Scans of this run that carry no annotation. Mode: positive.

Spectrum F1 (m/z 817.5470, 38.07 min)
+, up to 5% at m/z 221.1246 / 255.8111 / 267.9138 / 284.0934 / 284.7159 / 462.8700 / 551.7559 / 555.0577 / 683.5494.
++, 5 to 25% at m/z 185.0767 / 195.0027 / 433.2379.
++++, over 60% at m/z 184.0728.

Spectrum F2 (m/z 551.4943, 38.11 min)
++, 5 to 25% at m/z 135.1484 / 136.1395 / 137.1261 / 165.1143 / 212.2363 / 220.1694 / 221.2314 / 265.3136 / 266.2638 / 294.2303 / 379.4309 / 397.4092 / 477.4955 / 491.2695 / 492.5651 / 495.1090 / 534.4064.
+++, 25 to 60% at m/z 237.1820 / 239.2508 / 240.2348.
++++, over 60% at m/z 238.2443 / 533.4478.

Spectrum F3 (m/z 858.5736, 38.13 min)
++, 5 to 25% at m/z 283.0842 / 285.2466 / 503.2327 / 516.4521 / 541.3313 / 576.5183 / 577.4513 / 597.4942 / 598.4801 / 673.6726 / 717.7153 / 739.5400 / 752.6627 / 755.3622 / 760.5505 / 799.6091.
+++, 25 to 60% at m/z 534.4505 / 771.5037 / 798.5702 / 840.4314 / 841.6617.
++++, over 60% at m/z 184.0090.

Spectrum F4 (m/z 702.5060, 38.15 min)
++, 5 to 25% at m/z 419.7877 / 424.2880 / 506.2268 / 522.3211 / 616.1797 / 641.7473 / 646.9762 / 692.9184.
+++, 25 to 60% at m/z 293.0975 / 441.3342 / 449.2179 / 501.5970 / 640.5555 / 643.4893 / 654.4467 / 657.7908.
++++, over 60% at m/z 184.0325 / 540.5502 / 582.1832 / 659.2160 / 684.5093 / 685.3176.

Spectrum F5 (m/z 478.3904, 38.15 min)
+, up to 5% at m/z 124.9998.
++, 5 to 25% at m/z 149.0234 / 184.0730 / 263.9002 / 304.9037 / 322.9148.
+++, 25 to 60% at m/z 360.8391.
++++, over 60% at m/z 419.8521.

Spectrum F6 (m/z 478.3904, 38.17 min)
++, 5 to 25% at m/z 460.3098 / 461.3398.
++++, over 60% at m/z 433.3748.

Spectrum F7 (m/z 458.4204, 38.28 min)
++, 5 to 25% at m/z 156.0837 / 440.4162.
+++, 25 to 60% at m/z 174.0995.
++++, over 60% at m/z 325.2965.

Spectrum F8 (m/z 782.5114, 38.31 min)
++, 5 to 25% at m/z 146.9816 / 184.0732 / 303.1705 / 599.5002.
+++, 25 to 60% at m/z 260.1645 / 346.1759.
++++, over 60% at m/z 219.1743.

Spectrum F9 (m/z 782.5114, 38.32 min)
+, up to 5% at m/z 346.2112 / 565.0073 / 722.5331 / 751.1477.
++, 5 to 25% at m/z 219.1463 / 453.1070 / 508.4240 / 564.3442 / 599.5887 / 641.5750 / 764.4629.
+++, 25 to 60% at m/z 782.5068.
++++, over 60% at m/z 723.5580.

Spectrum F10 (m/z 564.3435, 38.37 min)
++, 5 to 25% at m/z 219.1432 / 260.1444.
++++, over 60% at m/z 346.1478.

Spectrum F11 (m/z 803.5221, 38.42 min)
+, up to 5% at m/z 269.2264.
++, 5 to 25% at m/z 155.0105 / 185.0768 / 293.2264 / 311.2368 / 385.2737 / 803.5241.
++++, over 60% at m/z 184.0731 / 339.2891.

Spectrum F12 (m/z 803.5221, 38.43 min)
++, 5 to 25% at m/z 199.1867 / 293.1273 / 311.2564 / 491.2691 / 493.1089 / 546.9784 / 575.5790 / 631.5623 / 649.4402 / 721.5012 / 729.4363 / 742.6047 / 743.5337 / 747.1497 / 757.6041 / 760.6378 / 786.4720 / 790.6040.
+++, 25 to 60% at m/z 385.2447 / 465.2539.
++++, over 60% at m/z 339.2328 / 785.5763.

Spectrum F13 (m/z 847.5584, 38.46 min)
++, 5 to 25% at m/z 311.2231 / 340.9620 / 429.2120 / 510.4745 / 517.2622 / 519.2372 / 524.1465 / 537.2307 / 549.5372 / 587.4955 / 593.3283 / 609.3663 / 611.3414 / 749.6464 / 787.6625 / 812.6128.
+++, 25 to 60% at m/z 552.4630 / 703.5283 / 788.5907 / 829.4576.
++++, over 60% at m/z 298.9750 / 770.5525.

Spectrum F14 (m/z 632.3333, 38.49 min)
++, 5 to 25% at m/z 314.3663 / 333.2774 / 348.3444 / 509.3156 / 518.1377 / 520.1422 / 529.1166 / 535.1839 / 539.7320 / 602.5454 / 603.4589 / 610.6990 / 613.7449 / 614.7875 / 615.4218.
+++, 25 to 60% at m/z 147.0629 / 163.2103 / 341.2558 / 464.2464 / 571.3304 / 574.3882.
++++, over 60% at m/z 576.3285.

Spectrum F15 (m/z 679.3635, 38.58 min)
++, 5 to 25% at m/z 226.0908 / 337.1300 / 367.1846 / 384.1692 / 409.1519 / 492.6869 / 625.1320 / 662.2442.
+++, 25 to 60% at m/z 438.1861 / 534.1813 / 545.3536 / 565.3638 / 577.1274 / 619.0272 / 633.9990 / 637.8085 / 670.3705.
++++, over 60% at m/z 623.4094.

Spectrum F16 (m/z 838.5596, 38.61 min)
+, up to 5% at m/z 816.0243.
++, 5 to 25% at m/z 384.1429 / 398.1495 / 402.1891 / 554.5356 / 574.7378 / 617.2970 / 618.2798 / 653.4486 / 655.5736 / 726.4717 / 750.3070 / 778.5610 / 780.5958 / 795.0168 / 820.6090 / 822.4099.
+++, 25 to 60% at m/z 602.3629 / 620.3762 / 779.6959.
++++, over 60% at m/z 782.4094 / 838.5520.

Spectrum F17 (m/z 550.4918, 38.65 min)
+, up to 5% at m/z 238.1569 / 239.1963 / 395.4076.
++, 5 to 25% at m/z 237.1408 / 394.4210 / 396.4205.
++++, over 60% at m/z 532.3946.

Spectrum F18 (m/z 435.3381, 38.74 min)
+, up to 5% at m/z 149.0237 / 208.9533.
++, 5 to 25% at m/z 210.9496 / 212.9465.
++++, over 60% at m/z 98.9842.

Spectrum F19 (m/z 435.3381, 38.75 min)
+, up to 5% at m/z 212.9173.
++, 5 to 25% at m/z 127.0964 / 128.1337 / 141.0727 / 142.1150 / 210.9622 / 276.1499 / 277.1252 / 289.1547 / 290.1887 / 291.2143 / 324.0003 / 417.3663.
+++, 25 to 60% at m/z 320.9265 / 324.9026.
++++, over 60% at m/z 322.8649.

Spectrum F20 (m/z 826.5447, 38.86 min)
++, 5 to 25% at m/z 184.0764 / 441.2148 / 442.3818 / 464.3352 / 488.3143 / 490.3539 / 536.3853 / 606.3463 / 614.4825 / 619.6396 / 641.7474 / 646.7365 / 681.5072 / 724.2008 / 739.6188 / 741.6320 / 752.7754 / 783.4492 / 790.6183 / 821.1458.
++++, over 60% at m/z 767.6014 / 808.5596.

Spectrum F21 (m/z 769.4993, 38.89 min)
++, 5 to 25% at m/z 413.1709 / 441.2655 / 769.5042.
++++, over 60% at m/z 431.2263 / 459.2374 / 751.5231.

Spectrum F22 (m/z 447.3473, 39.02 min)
+, up to 5% at m/z 193.1675 / 279.2161.
++, 5 to 25% at m/z 99.1360 / 148.9570 / 179.0842 / 259.0769 / 305.2512 / 311.2245 / 360.3949 / 387.2603 / 391.0600 / 401.3726 / 403.2999 / 405.3782 / 419.4300 / 429.3486 / 430.3343 / 431.2736 / 438.9450.
+++, 25 to 60% at m/z 289.1758 / 307.2281.
++++, over 60% at m/z 447.3421.

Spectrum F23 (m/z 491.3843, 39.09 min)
++, 5 to 25% at m/z 123.0468 / 225.2726 / 228.1860 / 235.2388 / 262.1895 / 270.3085 / 291.2617 / 350.1093 / 384.1773 / 393.2037 / 405.9639 / 420.8534 / 435.3153 / 445.3100 / 448.3837 / 455.4922 / 456.6792 / 476.1962.
+++, 25 to 60% at m/z 433.2945 / 446.3695.
++++, over 60% at m/z 473.3912 / 474.4893.

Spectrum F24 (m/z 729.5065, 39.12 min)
+, up to 5% at m/z 115.0746 / 146.9819 / 219.1722 / 469.2218 / 687.3806.
++, 5 to 25% at m/z 117.0697 / 124.9995 / 155.0102 / 185.0767 / 334.1759 / 339.2900 / 412.1512 / 511.2661 / 512.2702.
++++, over 60% at m/z 184.0729.

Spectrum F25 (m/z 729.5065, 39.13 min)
++, 5 to 25% at m/z 391.1786 / 515.4361 / 545.6077 / 591.5989 / 639.3855 / 721.7063.
+++, 25 to 60% at m/z 339.2460 / 512.3192 / 617.3458 / 631.6102 / 670.3218 / 683.8635 / 687.4930 / 696.5688 / 710.7410 / 712.7765 / 720.9177.
++++, over 60% at m/z 511.4385 / 669.4315 / 671.4480 / 673.4473 / 711.5654.

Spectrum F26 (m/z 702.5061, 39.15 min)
++, 5 to 25% at m/z 312.2538 / 542.0948 / 577.6326 / 589.7375 / 596.0941 / 639.9006 / 649.5256 / 656.6136.
+++, 25 to 60% at m/z 547.6161 / 605.6993 / 621.3558 / 643.4186 / 647.2087 / 658.0740 / 663.8853 / 673.1766 / 683.7910 / 684.4705 / 685.4451.
++++, over 60% at m/z 184.0417 / 503.3568 / 601.3928.

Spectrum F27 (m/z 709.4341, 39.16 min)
++, 5 to 25% at m/z 185.0772 / 526.4579 / 611.4085 / 650.4527.
++++, over 60% at m/z 184.0730.

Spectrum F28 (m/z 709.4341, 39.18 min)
++, 5 to 25% at m/z 185.0518 / 186.0255 / 274.2240 / 298.3618 / 357.2141 / 452.3488 / 483.4107 / 546.7212 / 584.3053 / 586.4958 / 627.5646 / 653.4832 / 677.2190.
+++, 25 to 60% at m/z 184.1410 / 548.6222 / 563.6328 / 611.5212 / 649.9484 / 650.5624 / 691.2782 / 692.2444.
++++, over 60% at m/z 482.3328.

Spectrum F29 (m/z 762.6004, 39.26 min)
+, up to 5% at m/z 185.0643.
++, 5 to 25% at m/z 339.2636 / 475.2924 / 476.3510.
+++, 25 to 60% at m/z 577.5320 / 621.5469.
++++, over 60% at m/z 183.9700 / 744.5782.

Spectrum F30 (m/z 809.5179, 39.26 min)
++, 5 to 25% at m/z 146.9814 / 185.0769 / 626.5219.
++++, over 60% at m/z 184.0731.

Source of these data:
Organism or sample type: Homo sapiens
MS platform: LTQ Orbitrap Velos
Study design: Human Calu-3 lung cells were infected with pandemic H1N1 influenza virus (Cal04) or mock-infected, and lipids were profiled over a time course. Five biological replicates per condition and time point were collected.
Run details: method: lipidomics LC-MS/MS, positive mode, C18 column, LTQ Orbitrap Velos; strain: Calu-3; treatment: mock infection; time: 36 h; extract: MPLEx chloroform/methanol, organic phase (lipids); material: cultured lung cells, lipid extract
Dataset: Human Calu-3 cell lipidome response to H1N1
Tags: omics, lipidomics, H7N9
Repository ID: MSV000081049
